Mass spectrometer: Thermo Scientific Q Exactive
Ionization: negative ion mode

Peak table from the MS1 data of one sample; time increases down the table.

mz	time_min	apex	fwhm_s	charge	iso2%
257.845	13.15	1.6e5	6	-	-
254.894	13.15	1.3e5	6	-	-
141.071	13.15	1.0e5	23	-	-
180.883	13.15	1.0e5	6	-	-
158.939	13.15	9.1e4	28	-	-
183.103	13.15	8.4e4	265	-	-
95.952	13.15	8.3e4	10	-	-
254.949	13.15	8.1e4	8	-	-
271.938	13.15	7.8e4	7	-	-
232.883	13.15	7.7e4	10	-	-
158.082	13.15	6.0e4	137	-	-
434.826	13.15	6.0e4	7	-	-
114.020	13.15	5.8e4	91	-	-
198.919	13.15	5.3e4	6	-	-
152.918	13.15	4.2e4	13	-	-
352.833	13.15	4.0e4	6	-	-
194.840	13.17	1.7e5	7	-	-
197.885	13.17	1.6e5	7	-	-
456.808	13.17	1.5e5	10	-	-
492.879	13.17	1.2e5	8	-	-
156.927	13.17	1.1e5	7	-	-
198.881	13.17	6.6e4	7	-	-
314.829	13.17	6.1e4	7	-	-
226.830	13.17	5.0e4	7	-	-
136.952	13.17	4.6e4	8	-	-
319.828	13.17	4.3e4	7	-	-
270.925	13.19	2.9e5	6	-	-
283.044	13.19	2.2e5	6	-	-
245.097	13.19	1.9e5	49	-	-
238.891	13.19	1.7e5	11	-	-
358.841	13.19	1.5e5	11	-	-
294.831	13.19	1.2e5	7	-	-
320.828	13.19	1.1e5	7	-	-
318.827	13.19	8.1e4	7	-	-
478.790	13.19	8.1e4	6	-	-
92.975	13.19	7.7e4	124	-	-
128.072	13.19	7.5e4	69	-	-
317.828	13.19	7.1e4	7	-	-
187.098	13.19	7.0e4	139	-	-
173.009	13.19	5.7e4	11	-	-
99.046	13.19	4.6e4	11	-	-
316.827	13.19	4.3e4	7	-	-
285.002	13.22	3.0e5	10	-	-
196.903	13.22	2.7e5	13	-	-
216.854	13.22	2.6e5	6	-	-
273.883	13.22	2.5e5	9	-	-
88.988	13.22	2.0e5	14	-	-
200.945	13.22	1.9e5	16	-	-
196.904	13.22	1.8e5	11	-	-
260.873	13.22	1.3e5	10	-	-
237.953	13.22	1.3e5	16	-	-
314.930	13.22	1.1e5	17	-	-
218.942	13.22	1.1e5	6	-	-
177.903	13.22	6.3e4	9	-	-
274.880	13.22	6.0e4	7	-	-
270.889	13.22	5.7e4	9	-	-
379.932	13.22	5.5e4	6	-	-
137.987	13.22	5.4e4	9	-	-
210.992	13.22	4.4e4	7	-	-
181.938	13.22	4.2e4	7	-	-
205.072	13.22	4.1e4	24	-	-
316.890	13.22	4.1e4	6	-	-
122.072	13.22	4.0e4	14	-	-
108.029	13.22	3.7e4	67	-	-
217.976	13.24	3.1e5	6	-	-
173.986	13.24	2.3e5	6	-	-
155.976	13.24	2.0e5	6	-	-
100.934	13.24	1.8e5	6	-	-
166.015	13.24	1.7e5	19	-	-
165.019	13.24	1.6e5	52	-	-
161.914	13.24	1.5e5	6	-	-
132.923	13.24	1.3e5	7	-	-
259.982	13.24	1.1e5	10	-	-
176.895	13.24	8.9e4	9	-	-
122.025	13.24	8.8e4	39	-	-
116.969	13.24	8.7e4	24	-	-
100.926	13.24	8.1e4	11	-	-
175.025	13.24	7.1e4	7	-	-
189.040	13.24	6.1e4	7	-	-
214.039	13.24	5.4e4	7	-	-
115.004	13.24	4.4e4	56	-	-
117.919	13.24	4.3e4	7	-	-
97.931	13.24	4.1e4	16	-	-
379.041	13.24	3.6e4	7	-	-
127.051	13.26	1.2e5	11	-	-
129.019	13.26	5.7e4	56	-	-
265.011	13.26	5.3e4	9	-	-
341.985	13.26	4.5e4	6	-	-
401.023	13.26	4.1e4	7	-	-
247.069	13.26	3.9e4	20	-	-
300.002	13.26	3.9e4	7	-	-
304.135	13.29	2.4e5	13	-	-
259.091	13.29	2.4e5	9	-	-
292.016	13.29	1.5e5	16	-	-
140.963	13.29	1.1e5	34	-	-
116.888	13.29	1.0e5	47	-	-
222.036	13.29	9.2e4	11	-	-
156.028	13.29	8.3e4	10	-	-
221.053	13.29	8.1e4	13	-	-
249.987	13.29	7.8e4	11	-	-
195.089	13.29	7.6e4	9	-	-
202.026	13.29	7.1e4	66	-	-
167.044	13.29	6.3e4	10	-	-
334.178	13.29	6.0e4	9	-	-
245.997	13.29	5.8e4	9	-	-
227.065	13.29	5.4e4	10	-	-
286.102	13.29	5.0e4	7	-	-
162.020	13.29	4.5e4	165	-	-
203.029	13.31	1.3e5	19	-	-
175.061	13.31	5.0e4	24	-	-
130.051	13.31	4.4e4	76	-	-
195.051	13.31	3.7e4	47	-	-
104.069	13.34	1.2e5	6	-	-
114.020	13.34	5.5e4	6	-	-
245.076	13.38	4.1e5	17	1	-
103.040	13.38	2.4e5	293	-	-
223.985	13.38	1.4e5	16	-	-
126.031	13.38	7.6e4	110	-	-
74.045	13.38	6.5e4	14	-	-
245.967	13.38	5.9e4	17	-	-
320.048	13.38	5.5e4	17	-	-
267.058	13.38	5.0e4	13	-	-
372.991	13.38	3.9e4	16	-	-
289.040	13.38	3.9e4	14	-	-
191.056	13.38	3.8e4	55	-	-
133.014	13.41	2.3e5	50	-	-
116.035	13.41	9.0e4	34	-	-
253.042	13.41	7.3e4	13	-	-
159.971	13.41	6.3e4	22	-	-
105.032	13.41	5.9e4	16	-	-
203.961	13.41	5.8e4	20	-	-
186.038	13.43	4.2e5	20	1	-
189.013	13.43	3.6e5	14	-	-
144.028	13.43	1.6e5	22	-	-
140.964	13.43	9.6e4	17	-	-
166.036	13.43	6.2e4	14	-	-
279.998	13.43	6.0e4	16	-	-
159.086	13.43	5.7e4	73	-	-
191.069	13.43	5.6e4	10	-	-
159.023	13.43	4.6e4	36	-	-
215.010	13.43	4.4e4	151	-	-
290.119	13.46	3.8e5	16	-	-
278.001	13.46	3.7e5	17	-	-
104.001	13.46	2.4e5	14	-	-
188.018	13.46	8.8e4	19	-	-
219.976	13.46	4.7e4	14	-	-
248.013	13.46	4.7e4	22	-	-
202.003	13.46	4.7e4	16	-	-
159.993	13.46	4.4e4	19	-	-
145.070	13.46	3.8e4	60	-	-
214.049	13.48	3.7e5	7	-	-
208.020	13.48	1.8e5	19	-	-
231.982	13.48	1.0e5	19	-	-
203.023	13.48	7.9e4	72	-	-
458.192	13.48	6.0e4	23	-	-
333.060	13.48	5.9e4	7	-	-
275.024	13.48	5.7e4	14	-	-
268.042	13.48	4.8e4	19	-	-
200.023	13.48	4.0e4	17	-	-
157.051	13.48	3.9e4	137	-	-
162.893	13.50	2.2e5	22	-	-
90.971	13.50	1.8e5	42	-	-
160.893	13.50	1.4e5	24	-	-
159.894	13.50	1.4e5	22	-	-
234.872	13.50	1.4e5	19	-	-
156.895	13.50	1.3e5	34	-	-
242.873	13.50	9.6e4	17	-	-
164.895	13.50	8.3e4	19	-	-
158.893	13.50	8.0e4	20	-	-
112.999	13.50	4.4e4	63	-	-
132.982	13.53	2.5e5	44	-	-
242.080	13.53	2.3e5	7	-	-
240.871	13.53	2.1e5	30	-	-
234.976	13.53	1.8e5	116	-	-
237.871	13.53	1.5e5	16	-	-
238.870	13.53	1.5e5	30	-	-
300.193	13.53	1.4e5	17	1	-
236.871	13.53	8.9e4	14	-	-
239.872	13.53	8.5e4	30	-	-
116.035	13.53	8.3e4	74	-	-
161.894	13.53	8.3e4	19	-	-
226.103	13.53	5.2e4	91	-	-
346.056	13.53	5.1e4	14	-	-
204.904	13.53	3.7e4	19	-	-
101.024	13.55	3.2e5	494	-	-
116.969	13.55	1.1e5	13	-	-
171.006	13.55	5.2e4	10	-	-
102.020	13.55	4.7e4	71	-	-
256.996	13.55	3.8e4	34	-	-
114.934	13.60	4.3e5	16	-	-
118.927	13.60	2.3e5	16	-	-
130.135	13.60	7.8e4	43	-	-
194.992	13.60	7.5e4	16	-	-
132.900	13.60	6.8e4	11	-	-
116.112	13.60	5.8e4	56	-	-
407.090	13.62	1.7e5	10	-	-
350.861	13.62	4.7e4	17	-	-
270.889	13.62	4.1e4	16	-	-
116.889	13.67	8.6e4	22	-	-
194.820	13.67	5.7e4	29	-	-
